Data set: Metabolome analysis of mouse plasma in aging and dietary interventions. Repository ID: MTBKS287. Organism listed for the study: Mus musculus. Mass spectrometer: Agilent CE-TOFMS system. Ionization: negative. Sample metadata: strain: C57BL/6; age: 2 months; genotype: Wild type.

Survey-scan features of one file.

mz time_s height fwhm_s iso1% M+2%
61.592 596 1.7e3 7 - -
120.447 597 4.2e3 6 - -
61.090 597 3.3e3 19 - -
61.564 597 1.7e3 6 - -
58.599 597 3.4e3 6 - -
144.996 598 2.2e3 4 - -
121.452 598 1.7e3 6 - -
121.850 598 1.4e3 6 - -
61.820 598 1.4e3 4 - -
121.138 599 2.7e3 13 - -
118.908 599 1.6e3 4 - -
666.025 599 1.5e3 84 - -
61.245 599 2.3e3 4 - -
61.459 599 1.8e3 5 - -
59.887 600 8.2e3 5 - -
120.576 601 3.5e3 5 - -
59.689 602 1.3e4 6 - -
58.723 602 4.2e3 7 - -
58.768 602 4.1e3 5 - -
58.794 602 4.1e3 6 - -
58.830 602 4.0e3 6 - -
92.191 603 4.9e3 6 - -
61.191 603 2.3e3 4 - -
60.841 604 2.8e3 6 - -
150.045 604 1.6e3 8 - -
92.650 604 1.5e3 4 - -
92.224 604 4.2e3 5 - -
294.982 604 2.2e3 26 - -
120.378 605 4.4e3 4 - -
137.044 605 1.7e3 5 - -
191.020 606 1.3e4 3 - -
91.004 606 4.9e3 72 - -
120.946 606 2.6e3 6 - -
121.471 606 1.8e3 5 - -
58.942 606 4.5e3 6 - -
106.022 606 1.9e3 29 - -
92.133 607 1.1e4 7 - -
118.515 607 1.9e3 7 - -
60.167 608 6.7e3 11 - -
121.202 608 2.2e3 5 - -
118.934 608 1.7e3 5 - -
118.693 608 1.6e3 6 - -
120.174 609 7.4e3 7 - -
155.005 609 1.9e3 17 - -
62.062 609 1.4e3 5 - -
60.149 610 6.9e3 5 - -
137.048 610 1.8e3 5 - -
58.750 611 4.1e3 5 - -
60.601 611 3.6e3 4 - -
61.423 611 1.8e3 7 - -
62.029 612 2.5e3 15 - -
60.492 612 3.9e3 3 - -
58.674 612 3.9e3 5 - -
120.684 612 3.0e3 5 - -
124.036 612 2.1e3 18 - -
61.815 612 1.4e3 6 - -
59.896 613 8.0e3 5 - -
61.173 613 2.4e3 3 - -
61.555 613 1.7e3 7 - -
120.333 614 4.6e3 9 - -
144.996 614 2.3e3 5 - -
61.701 614 1.6e3 3 - -
682.022 615 1.9e3 31 - -
118.794 615 1.6e3 6 - -
210.010 616 9.9e3 5 25 -
119.931 616 6.6e3 5 - -
92.192 616 4.7e3 25 - -
165.015 616 4.2e3 3 - -
104.000 616 2.5e3 5 - -
60.927 616 2.5e3 8 - -
61.359 617 2.0e3 5 - -
121.420 617 1.8e3 9 - -
61.127 618 2.7e3 9 - -
61.697 618 1.4e3 4 - -
120.352 618 4.8e3 4 - -
92.236 618 4.1e3 6 - -
120.486 618 3.9e3 6 - -
120.959 618 2.4e3 6 - -
92.504 618 2.0e3 9 - -
118.743 618 1.8e3 5 - -
60.682 619 3.1e3 5 - -
219.007 620 4.5e3 4 - -
61.090 620 2.9e3 4 - -
94.994 620 2.3e3 5 - -
99.008 620 8.5e3 4 - -
113.025 620 2.4e3 3 - -
120.934 621 2.4e3 5 - -
60.959 621 2.4e3 5 - -
60.212 622 6.3e3 5 - -
120.384 622 4.4e3 5 - -
94.990 622 2.4e3 29 - -
137.044 622 2.1e3 13 - -
121.722 622 1.4e3 5 - -
92.214 623 4.3e3 10 - -
155.005 623 1.6e3 31 - -
118.965 623 1.6e3 9 - -
59.980 624 1.5e4 13 - -
92.143 624 1.1e4 7 - -
60.555 624 4.0e3 11 - -
123.990 624 1.8e3 11 - -
59.898 624 8.5e3 8 - -
58.901 624 4.1e3 6 - -
144.992 624 2.8e3 13 - -
124.041 624 2.0e3 13 - -
121.599 624 1.7e3 5 - -
61.674 624 1.6e3 5 - -
119.989 625 6.3e3 7 - -
60.320 625 5.1e3 8 - -
60.451 625 4.4e3 10 - -
61.564 625 1.6e3 5 - -
58.599 626 3.6e3 8 - -
61.264 626 2.2e3 8 - -
58.973 627 4.2e3 7 - -
61.136 627 2.5e3 3 - -
61.583 627 1.6e3 6 - -
92.684 627 1.5e3 13 - -
60.089 628 9.8e3 8 - -
59.941 628 7.7e3 6 - -
60.167 628 7.0e3 15 - -
60.185 628 6.7e3 27 - -
61.350 628 2.0e3 5 - -
121.177 629 2.4e3 11 - -
121.522 629 1.7e3 5 - -
118.858 629 1.6e3 5 - -
61.701 629 1.5e3 5 - -
59.878 630 8.3e3 8 - -
120.244 630 5.4e3 6 - -
60.614 630 3.5e3 11 - -
121.356 630 1.9e3 5 - -
61.191 630 2.2e3 3 - -
118.528 630 1.8e3 7 - -
118.794 630 1.6e3 5 - -
150.049 631 1.6e3 35 - -
58.679 632 4.0e3 5 - -
118.642 632 1.7e3 9 - -
92.147 632 1.0e4 6 - -
60.234 632 5.9e3 7 - -
60.818 632 2.9e3 8 - -
121.202 632 2.4e3 3 - -
61.391 632 1.8e3 5 - -
61.382 633 1.9e3 9 - -
118.896 633 1.5e3 6 - -
120.174 634 7.4e3 9 - -
124.036 634 1.8e3 3 - -
61.573 634 1.6e3 5 - -
307.010 634 2.9e3 3 - -
150.044 634 1.6e3 17 - -
60.113 635 8.6e3 5 - -
121.805 635 1.4e3 5 - -
60.402 636 4.5e3 7 - -
61.090 636 3.1e3 17 - -
137.048 636 1.9e3 7 - -
118.566 636 1.7e3 5 - -
61.784 636 1.4e3 7 - -
61.482 636 1.7e3 7 - -
60.447 637 4.2e3 5 - -
120.690 637 3.2e3 7 - -
61.428 637 1.8e3 12 - -
118.870 637 1.5e3 5 - -
60.918 638 2.4e3 5 - -
121.459 639 1.8e3 7 - -
58.942 640 4.5e3 7 - -
137.044 640 1.6e3 3 - -
59.685 640 1.3e4 4 - -
59.896 641 7.9e3 4 - -
92.292 641 3.6e3 5 - -
60.673 641 3.1e3 5 - -
275.022 641 2.5e3 3 - -
61.282 641 2.1e3 4 - -
181.011 641 1.4e3 3 - -
60.257 642 5.9e3 7 - -
58.745 642 4.3e3 5 - -
118.541 642 1.8e3 7 - -
58.563 642 3.1e3 5 - -
92.214 644 4.5e3 10 - -
73.029 644 2.0e3 37 - -
118.199 644 1.9e3 5 - -
117.973 644 1.5e3 9 - -
118.604 644 1.7e3 3 - -
120.524 645 3.7e3 5 - -
120.985 645 2.4e3 7 - -
60.167 646 6.4e3 6 - -
120.403 646 4.6e3 6 - -
120.780 647 3.0e3 7 - -
61.323 647 2.0e3 3 - -
60.207 648 6.0e3 8 - -
58.546 648 3.0e3 7 - -
58.705 649 4.0e3 8 - -
61.797 649 1.4e3 7 - -
61.551 650 1.7e3 3 - -
92.133 650 1.1e4 4 - -
60.492 650 3.9e3 8 - -
123.990 650 1.9e3 9 - -
91.036 650 1.9e3 8 - -
61.491 650 1.8e3 5 - -
150.049 650 1.5e3 13 - -
94.991 652 2.2e3 62 - -
60.673 653 3.2e3 6 - -
118.889 653 1.6e3 5 - -
61.802 653 1.5e3 6 - -
121.240 654 2.1e3 9 - -
59.639 654 1.5e4 5 - -
61.090 655 3.2e3 19 - -
58.768 656 4.1e3 5 - -
118.502 656 1.8e3 7 - -
59.980 657 1.4e4 7 - -
59.721 657 1.2e4 15 - -
61.510 657 1.8e3 3 - -
61.327 658 1.9e3 6 - -
121.137 658 2.7e3 8 - -
124.036 659 2.1e3 7 - -
118.098 659 1.9e3 7 - -
150.044 659 1.5e3 11 - -
91.038 660 2.9e3 4 - -
123.990 660 1.7e3 7 - -
60.185 660 6.7e3 31 - -
72.991 660 1.4e3 5 - -
60.402 661 4.5e3 5 - -
61.779 661 1.5e3 7 - -
60.167 662 7.0e3 11 - -
92.191 662 4.7e3 25 - -
61.784 662 1.4e3 10 - -
92.147 662 1.0e4 7 - -
60.275 662 5.6e3 7 - -
137.044 662 2.0e3 20 - -
61.136 664 2.6e3 4 - -
682.022 664 1.5e3 45 - -
61.350 666 2.1e3 6 - -
150.049 667 1.5e3 11 - -
119.989 668 6.0e3 8 - -
120.857 668 2.7e3 10 - -
61.300 668 2.1e3 5 - -
123.994 668 1.8e3 9 - -
144.992 669 2.9e3 14 - -
121.266 669 2.2e3 5 - -
59.654 670 1.4e4 5 - -
58.973 670 4.4e3 7 - -
58.723 670 4.2e3 5 - -
62.032 670 2.3e3 6 - -
61.601 670 1.7e3 5 - -
58.635 670 3.8e3 5 - -
120.180 671 7.3e3 4 - -
60.963 671 2.5e3 7 - -
121.471 671 1.7e3 4 - -
118.985 672 1.6e3 7 - -
61.555 672 1.8e3 6 - -
121.741 672 1.4e3 3 - -
120.627 673 3.3e3 5 - -
61.305 673 2.1e3 8 - -
92.516 673 1.9e3 8 - -
118.591 673 1.7e3 7 - -
121.702 673 1.5e3 10 - -
61.638 674 1.5e3 6 - -
118.554 674 2.0e3 4 - -
124.032 674 1.9e3 5 - -
61.729 675 1.5e3 11 - -
61.793 675 1.5e3 11 - -
120.218 676 5.8e3 5 - -
60.488 676 4.0e3 9 - -
92.337 676 2.9e3 4 - -
150.044 676 1.4e3 13 - -
60.646 676 3.3e3 5 - -
118.959 676 1.6e3 4 - -
394.978 676 1.5e3 142 - -
92.147 677 1.0e4 5 - -
59.923 677 7.6e3 8 - -
137.048 677 1.9e3 44 - -
60.257 678 5.8e3 5 - -
60.347 678 4.8e3 5 - -
58.875 678 4.3e3 6 - -
120.998 678 2.3e3 5 - -
118.092 678 2.0e3 5 - -
60.094 679 9.1e3 5 - -
60.167 679 6.9e3 23 - -
118.503 679 1.7e3 8 - -
124.036 680 1.8e3 5 - -
92.611 680 1.6e3 7 - -
121.850 681 1.4e3 9 - -
59.851 682 9.2e3 4 - -
142.975 682 2.1e3 8 - -
62.965 682 1.4e3 4 - -
78.959 683 1.1e4 6 - -
60.208 683 6.4e3 8 - -
60.411 683 4.6e3 5 - -
91.039 683 1.9e3 5 - -
59.887 684 8.5e3 4 - -
129.967 684 2.3e3 6 - -
121.613 684 1.7e3 5 - -
92.645 684 1.5e3 5 - -
58.812 684 4.0e3 5 - -
60.732 684 3.1e3 4 - -
124.041 685 2.0e3 5 - -
60.266 686 5.6e3 5 - -
120.524 686 3.8e3 6 - -
131.036 686 2.5e3 5 - -
106.018 686 1.9e3 13 - -
118.667 686 1.6e3 7 - -
106.022 687 1.7e3 4 - -
155.005 687 1.5e3 9 - -
59.820 688 9.7e3 9 - -
58.683 688 4.4e3 5 - -
92.549 688 1.7e3 7 - -
137.044 688 1.6e3 7 - -
150.049 688 1.6e3 15 - -
65.996 688 1.5e3 4 - -
59.915 688 7.9e3 4 - -
120.902 688 2.5e3 5 - -
62.028 688 2.3e3 6 - -
77.023 688 1.6e3 25 - -
59.960 689 7.1e3 6 - -
120.204 689 7.0e3 5 - -
124.036 689 1.8e3 6 - -
61.738 690 1.5e3 7 - -
61.246 690 2.2e3 5 - -
121.747 690 1.5e3 7 - -
58.839 691 4.3e3 11 - -
121.664 691 1.6e3 9 - -
120.244 692 5.5e3 5 - -
58.572 692 3.3e3 5 - -
118.908 692 1.7e3 9 - -
119.867 692 7.7e3 6 - -
60.185 692 6.8e3 55 - -
58.942 692 4.6e3 11 - -
92.225 692 4.2e3 5 - -
61.793 692 1.5e3 6 - -
155.000 693 1.7e3 10 - -
92.163 694 5.7e3 31 - -
118.648 694 1.7e3 5 - -
61.090 694 3.2e3 7 - -
96.974 694 2.4e3 138 - -
124.041 695 1.9e3 5 - -
58.612 696 3.6e3 5 - -
144.992 696 3.0e3 17 - -
61.419 696 1.9e3 7 - -
60.619 696 3.5e3 5 - -
92.442 696 2.4e3 4 - -
137.048 696 1.9e3 3 - -
118.085 697 1.9e3 6 - -
121.292 698 2.1e3 3 - -
137.044 698 2.0e3 6 - -
123.990 698 1.9e3 17 - -
150.045 698 1.6e3 13 - -
61.186 699 2.5e3 5 - -
134.044 700 2.5e3 73 - -
59.878 700 8.7e3 3 - -
120.174 701 7.4e3 12 - -
62.032 701 2.4e3 7 - -
121.972 701 1.4e3 13 - -
60.149 702 7.4e3 7 - -
92.639 702 1.6e3 8 - -
92.337 702 2.9e3 5 - -
118.224 702 1.9e3 7 - -
120.511 703 3.8e3 8 - -
123.994 703 2.0e3 5 - -
121.420 703 1.8e3 7 - -
294.976 704 2.1e3 8 - -
121.343 704 2.0e3 10 - -
150.049 705 1.6e3 19 - -
60.167 706 7.0e3 11 - -
60.515 706 3.9e3 8 - -
118.579 706 1.7e3 5 - -
155.005 706 1.5e3 3 - -
60.932 706 2.7e3 6 - -
61.191 706 2.5e3 7 - -
120.678 707 3.2e3 5 - -
60.442 708 4.5e3 6 - -
58.692 708 4.0e3 8 - -
120.550 708 3.6e3 6 - -
61.373 708 2.1e3 5 - -
58.942 708 4.6e3 5 - -
120.824 708 2.7e3 5 - -
120.959 708 2.5e3 5 - -
92.219 709 4.3e3 8 - -
58.848 710 4.1e3 8 - -
60.945 710 2.5e3 4 - -
118.085 710 1.8e3 5 - -
77.024 710 1.7e3 15 - -
120.211 710 6.0e3 9 - -
60.827 710 2.8e3 6 - -
144.996 710 2.4e3 15 - -
137.044 712 1.7e3 6 - -
61.875 712 1.5e3 5 - -
120.244 712 5.3e3 7 - -
58.696 712 4.1e3 6 - -
61.464 712 1.9e3 7 - -
61.487 712 1.9e3 3 - -
58.803 713 4.4e3 6 - -
60.863 713 2.8e3 6 - -
120.992 713 2.4e3 6 - -
94.988 713 1.8e3 6 - -
61.793 713 1.6e3 7 - -
60.167 714 6.6e3 4 - -
60.429 714 4.2e3 5 - -
121.138 714 2.6e3 3 - -
58.968 714 4.3e3 9 - -
60.618 714 3.4e3 5 - -
124.040 714 1.7e3 7 - -
61.756 715 1.5e3 5 - -
61.992 716 7.6e3 22 - -
58.569 716 3.2e3 6 - -
